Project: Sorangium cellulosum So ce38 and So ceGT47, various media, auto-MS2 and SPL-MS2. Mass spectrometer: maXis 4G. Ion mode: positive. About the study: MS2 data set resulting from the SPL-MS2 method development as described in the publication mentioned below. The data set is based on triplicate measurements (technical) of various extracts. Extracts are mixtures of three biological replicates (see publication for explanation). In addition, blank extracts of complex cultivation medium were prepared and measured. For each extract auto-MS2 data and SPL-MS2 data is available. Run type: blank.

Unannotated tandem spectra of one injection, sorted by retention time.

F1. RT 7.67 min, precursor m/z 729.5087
344.182:100
583.323:73
342.181:37
227.103:35
228.134:32
638.349:31
200.140:30
455.264:23
584.325:20
620.340:19
345.184:17
472.291:16
537.300:16
229.120:14

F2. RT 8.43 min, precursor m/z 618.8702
242.060:100
303.088:32
278.080:17
224.050:17
243.064:15
200.012:15
302.081:13
240.064:12
260.070:11
285.079:10
284.071:8
261.079:7
218.024:7
201.059:7

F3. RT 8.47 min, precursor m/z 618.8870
242.060:100
303.089:30
243.065:16
260.070:16
278.081:15
200.013:15
224.049:13
285.078:12
302.079:10
387.203:9
284.072:7
225.054:7
218.026:7
305.088:7

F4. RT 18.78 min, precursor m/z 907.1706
355.070:100
429.088:71
356.071:44
221.085:42
299.062:41
359.028:28
281.052:27
430.087:27
431.085:25
239.095:24
357.066:24
341.018:22
360.031:15
415.038:13

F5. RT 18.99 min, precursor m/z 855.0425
441.296:100
419.314:34
293.176:22
275.166:20
442.300:14
420.315:10
294.179:9
167.034:6
149.023:5
439.279:5

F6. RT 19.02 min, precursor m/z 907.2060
355.069:100
429.088:69
356.070:40
281.050:39
299.063:35
221.085:32
295.105:25
341.017:25
430.090:24
239.095:24
359.029:24
431.087:13
357.067:13
415.036:13

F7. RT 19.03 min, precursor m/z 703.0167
355.070:100
223.064:40
371.100:32
341.018:23
299.061:20
429.088:20
356.070:19
357.069:19
281.051:19
359.029:18
266.999:18
285.009:17
297.081:11
372.100:10

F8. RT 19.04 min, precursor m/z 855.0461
441.297:100
419.313:33
293.174:24
275.164:12
442.299:9
420.317:9
167.034:7
294.176:7

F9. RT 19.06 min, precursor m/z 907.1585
355.070:100
429.088:75
221.085:45
430.086:39
341.016:36
356.070:35
359.028:33
239.095:28
295.102:27
281.051:25
299.061:22
431.085:20
357.068:17
225.043:16

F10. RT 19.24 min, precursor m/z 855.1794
441.297:100
419.314:47
293.174:37
275.163:28
442.302:16
420.319:9
294.180:8
149.025:6
276.170:5
315.157:5

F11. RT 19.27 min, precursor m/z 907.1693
355.069:100
429.088:69
356.071:36
221.085:30
341.018:30
281.050:29
415.037:29
359.027:28
430.088:27
299.061:26
431.084:22
239.096:19
295.103:19
503.107:13

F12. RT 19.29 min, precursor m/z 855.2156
441.296:100
275.164:41
419.314:39
442.301:17
293.175:12
149.025:8
420.318:7
276.169:6

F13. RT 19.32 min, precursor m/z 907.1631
355.070:100
429.088:76
356.070:44
299.063:35
221.085:33
430.088:32
359.028:32
341.016:28
239.093:27
281.052:26
415.035:25
295.103:19
357.067:19
431.082:18

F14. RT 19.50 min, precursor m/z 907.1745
355.069:100
429.088:80
281.050:40
356.069:40
430.089:32
341.017:31
221.085:31
359.028:28
299.062:26
431.087:21
357.067:20
239.095:19
415.036:13
342.018:12

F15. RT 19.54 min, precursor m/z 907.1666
355.069:100
429.087:61
221.085:32
430.088:31
356.070:29
341.018:26
359.027:25
239.096:23
299.061:22
281.051:21
357.067:18
415.035:16
295.103:16
431.086:15

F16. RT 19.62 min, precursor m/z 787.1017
184.074:100
519.438:9
185.076:7
547.471:5

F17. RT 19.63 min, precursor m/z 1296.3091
355.069:100
371.101:81
445.117:59
356.071:52
429.088:48
372.102:44
446.118:25
373.099:25
297.083:21
503.106:19
447.116:18
430.090:18
359.029:17
281.052:17

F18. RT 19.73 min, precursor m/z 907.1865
355.069:100
429.087:64
356.070:40
221.085:36
299.062:30
239.095:28
430.088:28
341.017:26
281.051:25
359.029:21
431.085:17
415.035:16
295.103:14
357.067:13

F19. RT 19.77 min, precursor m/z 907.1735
355.069:100
429.087:66
281.051:42
430.088:38
356.070:36
299.062:35
221.085:34
341.019:32
239.095:28
431.086:27
415.035:23
359.029:22
357.067:22
207.032:14

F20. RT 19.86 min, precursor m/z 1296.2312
371.101:100
355.069:93
429.089:44
445.118:36
372.101:36
356.071:24
430.089:23
357.067:22
297.082:21
446.120:21
373.098:19
431.084:17
359.027:17
503.105:16

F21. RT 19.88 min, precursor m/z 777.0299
355.069:100
371.100:63
356.069:42
281.051:35
223.064:33
359.029:33
341.019:31
299.061:30
357.068:27
297.082:24
372.101:24
445.119:22
430.088:21
429.087:19

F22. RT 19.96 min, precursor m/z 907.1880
355.070:100
429.087:77
359.028:34
356.069:33
281.051:31
221.085:29
299.061:28
341.016:25
357.066:22
430.088:22
239.095:21
431.085:18
295.103:14
415.035:12

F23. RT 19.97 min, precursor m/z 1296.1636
355.069:100
371.100:93
445.120:48
372.100:40
429.087:39
356.070:36
446.118:25
299.061:21
359.029:21
373.098:19
281.050:18
357.068:16
447.116:16
430.091:15

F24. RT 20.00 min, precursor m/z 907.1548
355.069:100
429.087:77
356.070:44
341.017:39
281.051:39
430.088:37
239.095:33
299.061:32
221.085:30
357.068:27
415.037:22
431.084:22
359.028:21
295.103:20

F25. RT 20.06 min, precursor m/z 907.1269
355.069:100
429.088:84
221.084:39
356.071:39
281.051:37
430.088:36
299.062:31
341.018:30
239.096:30
359.028:28
431.087:24
357.069:22
295.104:19
415.037:16

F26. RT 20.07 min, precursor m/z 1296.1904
355.069:100
371.100:98
429.088:68
445.120:51
356.069:38
372.101:34
446.119:26
299.062:25
357.067:24
430.088:20
373.097:20
431.084:19
297.082:19
281.053:17

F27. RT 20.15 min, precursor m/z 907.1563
355.069:100
429.088:67
356.071:41
221.085:39
359.028:34
341.017:33
299.062:32
430.089:32
239.095:31
357.068:27
281.052:25
415.036:22
431.087:22
342.019:15

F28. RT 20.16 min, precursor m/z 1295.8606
371.102:100
355.070:85
429.088:48
372.099:34
445.118:33
356.069:27
299.061:24
373.098:24
446.119:22
281.051:21
430.086:21
431.086:18
357.067:14
297.082:13

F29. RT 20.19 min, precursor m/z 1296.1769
371.100:100
355.068:71
429.088:57
445.118:49
372.102:35
356.070:28
446.118:26
373.099:23
357.066:23
430.088:23
299.061:19
281.051:18
359.029:17
431.087:16

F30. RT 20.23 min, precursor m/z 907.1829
355.069:100
429.087:59
221.084:31
356.070:28
299.062:25
341.016:25
281.051:24
359.027:23
430.088:22
357.067:20
239.095:14
295.103:14
415.034:12
431.084:12

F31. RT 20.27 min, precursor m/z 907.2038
355.069:100
429.087:74
430.088:41
221.085:40
341.018:40
356.070:36
281.051:29
299.061:25
359.029:23
415.036:21
357.067:21
239.095:21
431.087:21
295.104:15

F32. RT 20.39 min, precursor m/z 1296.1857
355.069:100
371.101:85
445.117:55
429.088:50
372.101:38
356.070:25
446.119:25
430.087:24
373.096:23
357.066:23
341.018:20
223.064:17
299.062:17
281.050:17

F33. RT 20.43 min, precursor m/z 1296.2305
371.101:100
355.069:98
429.087:63
445.118:43
356.070:34
373.096:32
372.102:28
281.050:25
430.090:25
297.084:24
299.062:21
446.119:18
357.067:18
503.106:13

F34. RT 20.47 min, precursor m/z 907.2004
355.069:100
429.088:52
356.069:29
430.088:27
299.061:26
281.051:24
359.028:23
221.084:22
341.017:21
239.095:16
431.087:16
357.068:15
415.035:14
295.103:11

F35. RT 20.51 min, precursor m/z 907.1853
355.069:100
429.088:75
281.051:39
341.018:33
221.085:31
430.086:29
359.029:29
239.095:29
356.069:26
357.067:21
431.086:20
299.062:19
295.103:18
415.035:13
